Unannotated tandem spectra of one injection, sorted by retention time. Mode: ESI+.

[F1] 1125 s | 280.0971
strong (>30%): 118.943 136.953 149.023 160.989 179.000
medium (5-30%): 57.071 90.948 150.027 158.974 176.985 180.003
weak (<5%): 69.071 72.938 105.034 113.060 130.979 148.991 177.005

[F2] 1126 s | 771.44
strong (>30%): 167.071 169.101 173.060 175.076 177.112 211.148
medium (5-30%): 174.063 179.107 195.081 197.117 209.133 219.101 237.128 239.128 241.143 255.138 283.171 285.112

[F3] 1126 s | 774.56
strong (>30%): 167.071 173.060 175.076 177.112 536.416 580.442 624.468 668.495 756.547 774.557
medium (5-30%): 169.101 179.107 197.117 239.128 241.143 492.389 712.521 757.550

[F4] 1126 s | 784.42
strong (>30%): 167.071 173.060 175.076 177.112 179.107 197.117 219.101 239.128 241.143 255.138 345.170
medium (5-30%): 169.101 195.081 197.097 237.129 256.142 285.111 301.144

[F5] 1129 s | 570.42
strong (>30%): 133.086 227.201
medium (5-30%): 167.071 169.101 173.060 175.076 177.112 179.107 197.117 228.204 239.128
weak (<5%): 149.060 151.112 153.091 195.081 197.096 199.169 285.112

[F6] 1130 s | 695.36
strong (>30%): 167.071 173.060 175.075 197.117 219.101 239.127 241.143 255.138
medium (5-30%): 149.060 151.112 153.091 169.101 177.091 177.112 179.107 195.081 195.102 285.111

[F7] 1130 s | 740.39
strong (>30%): 173.060 175.076 197.117 219.101 241.143 255.138
medium (5-30%): 153.091 167.070 169.101 177.112 179.107 227.143 237.128 239.128 256.141 285.112 301.144 345.169

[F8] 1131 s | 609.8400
strong (>30%): 133.086 173.060 175.075 227.200
medium (5-30%): 149.060 151.112 167.070 169.101 177.112 179.107 197.117 239.096 239.128 241.144 285.009 285.112 299.061 355.070

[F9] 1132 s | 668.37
strong (>30%): 113.060
medium (5-30%): 105.034 114.063 133.086 173.060 175.076 209.133 255.138
weak (<5%): 151.112 167.070 169.101 177.112 179.107 197.117 199.075 219.101 239.128 241.143

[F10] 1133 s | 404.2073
strong (>30%): 105.070 121.065
medium (5-30%): 69.034 93.070 106.074 111.044 122.068 129.055 147.065
weak (<5%): 83.050 85.029 113.060 119.049

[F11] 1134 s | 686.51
strong (>30%): 167.071 173.060 175.076 177.112 239.128 448.363 492.390 668.495 686.505
medium (5-30%): 169.101 179.107 197.117 227.201 241.144 536.416 580.442 624.469 669.498

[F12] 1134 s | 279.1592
strong (>30%): 118.943 136.953 149.023 160.989 179.000
medium (5-30%): 57.071 90.948 105.034 150.027 158.974 176.984
weak (<5%): 72.938 113.060 130.979 148.990 177.004 180.002

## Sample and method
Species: Theonella swinhoei
Mass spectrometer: Q Exactive
Preparation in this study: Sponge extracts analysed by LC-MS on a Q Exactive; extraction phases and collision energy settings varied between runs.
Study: Theonella swinhoei (white chemotype)
